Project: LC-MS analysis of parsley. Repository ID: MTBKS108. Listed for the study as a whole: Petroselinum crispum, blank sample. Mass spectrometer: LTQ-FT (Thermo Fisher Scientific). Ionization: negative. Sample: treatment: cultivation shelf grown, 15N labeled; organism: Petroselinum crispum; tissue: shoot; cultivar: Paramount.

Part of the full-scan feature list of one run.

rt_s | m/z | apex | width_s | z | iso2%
2032 | 973.377 | 2.0e4 | 11 | 1 | -
2034 | 904.280 | 8.9e4 | 13 | - | -
2034 | 335.135 | 3.6e4 | 27 | 1 | -
2037 | 833.235 | 2.8e4 | 24 | 1 | -
2039 | 703.303 | 5.1e4 | 15 | 1 | -
2039 | 529.177 | 4.5e4 | 23 | 1 | -
2039 | 457.156 | 2.7e4 | 19 | - | -
2041 | 475.146 | 3.1e4 | 16 | - | -
2041 | 437.203 | 2.9e4 | 26 | - | -
2041 | 966.282 | 2.6e4 | 20 | - | -
2041 | 471.208 | 2.4e4 | 19 | - | -
2043 | 519.136 | 1.1e5 | 13 | 1 | -
2043 | 755.262 | 9.9e4 | 13 | 1 | 8
2043 | 430.156 | 4.4e4 | 12 | - | -
2045 | 539.198 | 8.1e4 | 24 | 1 | -
2045 | 477.162 | 3.6e4 | 24 | 1 | -
2045 | 285.062 | 3.5e4 | 15 | - | -
2045 | 811.360 | 2.4e4 | 15 | 1 | -
2047 | 457.135 | 9.2e4 | 28 | 1 | -
2047 | 965.278 | 5.5e4 | 17 | - | -
2047 | 825.303 | 3.2e4 | 15 | 1 | -
2047 | 731.204 | 3.0e4 | 17 | 1 | -
2047 | 690.945 | 2.7e4 | 36 | - | -
2047 | 523.167 | 2.3e4 | 24 | - | -
2048 | 769.277 | 4.3e4 | 27 | 1 | -
2048 | 923.304 | 3.1e4 | 13 | 1 | -
2048 | 413.156 | 2.7e4 | 32 | - | -
2050 | 907.308 | 3.3e4 | 13 | - | -
2050 | 905.284 | 2.4e4 | 13 | - | -
2054 | 962.256 | 3.7e4 | 38 | - | -
2054 | 863.282 | 2.9e4 | 15 | 1 | -
2054 | 435.187 | 2.9e4 | 30 | 1 | -
2056 | 750.211 | 4.5e4 | 36 | - | -
2056 | 561.199 | 3.5e4 | 40 | - | -
2056 | 747.094 | 3.5e4 | 38 | - | -
2056 | 1120.626 | 3.4e4 | 36 | - | -
2056 | 748.649 | 3.2e4 | 38 | - | -
2056 | 1124.128 | 3.2e4 | 36 | - | -
2056 | 1127.653 | 2.9e4 | 36 | - | -
2056 | 571.238 | 2.7e4 | 19 | - | -
2056 | 675.756 | 2.6e4 | 40 | - | -
2056 | 515.235 | 2.6e4 | 19 | 1 | -
2056 | 413.158 | 2.5e4 | 25 | 1 | -
2056 | 614.178 | 2.5e4 | 46 | - | -
2056 | 1122.375 | 2.5e4 | 36 | - | -
2056 | 563.838 | 2.4e4 | 38 | - | -
2056 | 455.177 | 2.4e4 | 29 | - | -
2056 | 1125.888 | 2.3e4 | 36 | - | -
2056 | 483.725 | 2.1e4 | 40 | - | -
2058 | 673.226 | 2.4e4 | 40 | - | -
2058 | 671.968 | 2.0e4 | 42 | - | -
2060 | 430.157 | 9.0e4 | 16 | 1 | -
2060 | 403.138 | 8.0e4 | 27 | 1 | 35
2060 | 565.250 | 7.7e4 | 14 | 1 | -
2060 | 849.361 | 4.1e4 | 18 | 1 | -
2060 | 235.119 | 4.0e4 | 14 | - | -
2060 | 871.345 | 3.8e4 | 23 | 1 | -
2060 | 788.241 | 3.1e4 | 14 | 1 | -
2060 | 395.192 | 2.5e4 | 37 | - | -
2060 | 1381.846 | 2.1e4 | 27 | - | -
2062 | 281.124 | 6.5e4 | 8 | - | -
2062 | 697.255 | 3.8e4 | 16 | 1 | -
2062 | 431.154 | 3.6e4 | 23 | - | -
2062 | 497.128 | 3.4e4 | 16 | - | -
2062 | 675.308 | 3.0e4 | 14 | 1 | -
2062 | 405.177 | 2.5e4 | 24 | - | -
2064 | 393.177 | 1.1e5 | 28 | 1 | -
2064 | 623.162 | 5.4e4 | 20 | 1 | -
2064 | 507.172 | 4.7e4 | 14 | 1 | -
2064 | 731.261 | 4.1e4 | 20 | 1 | -
2064 | 607.238 | 3.2e4 | 23 | 1 | -
2066 | 417.140 | 6.2e4 | 16 | 1 | -
2066 | 641.172 | 4.5e4 | 20 | 1 | -
2066 | 463.146 | 2.7e4 | 16 | 1 | 39
2068 | 281.124 | 9.5e4 | 10 | 1 | -
2068 | 503.177 | 3.2e4 | 16 | - | -
2068 | 329.088 | 2.8e4 | 14 | - | -
2068 | 285.062 | 2.7e4 | 18 | - | -
2068 | 391.124 | 2.2e4 | 12 | - | -
2072 | 535.203 | 3.3e4 | 10 | 1 | -
2072 | 717.224 | 3.0e4 | 12 | 1 | -
2072 | 847.215 | 2.6e4 | 16 | 1 | -
2072 | 449.203 | 2.2e4 | 18 | 1 | -
2074 | 663.214 | 4.5e4 | 22 | 1 | -
2074 | 725.214 | 4.0e4 | 37 | 1 | -
2074 | 585.146 | 2.7e4 | 10 | 1 | -
2074 | 253.093 | 2.1e4 | 211 | - | -
2076 | 527.235 | 5.8e4 | 20 | - | -
2076 | 647.256 | 5.7e4 | 14 | 1 | -
2076 | 793.314 | 4.7e4 | 10 | 1 | 10
2076 | 781.313 | 2.7e4 | 14 | 1 | 27
2076 | 979.295 | 2.7e4 | 14 | 1 | -
2078 | 691.302 | 5.6e4 | 18 | 1 | -
2080 | 607.188 | 6.4e4 | 22 | 1 | -
2082 | 671.313 | 2.7e4 | 14 | 1 | -
2084 | 405.050 | 9.0e4 | 12 | 1 | -
2084 | 469.156 | 2.1e4 | 16 | - | -
2086 | 631.246 | 4.8e4 | 16 | 1 | -
2086 | 509.224 | 3.1e4 | 14 | 1 | -
2086 | 593.209 | 2.0e4 | 28 | - | -
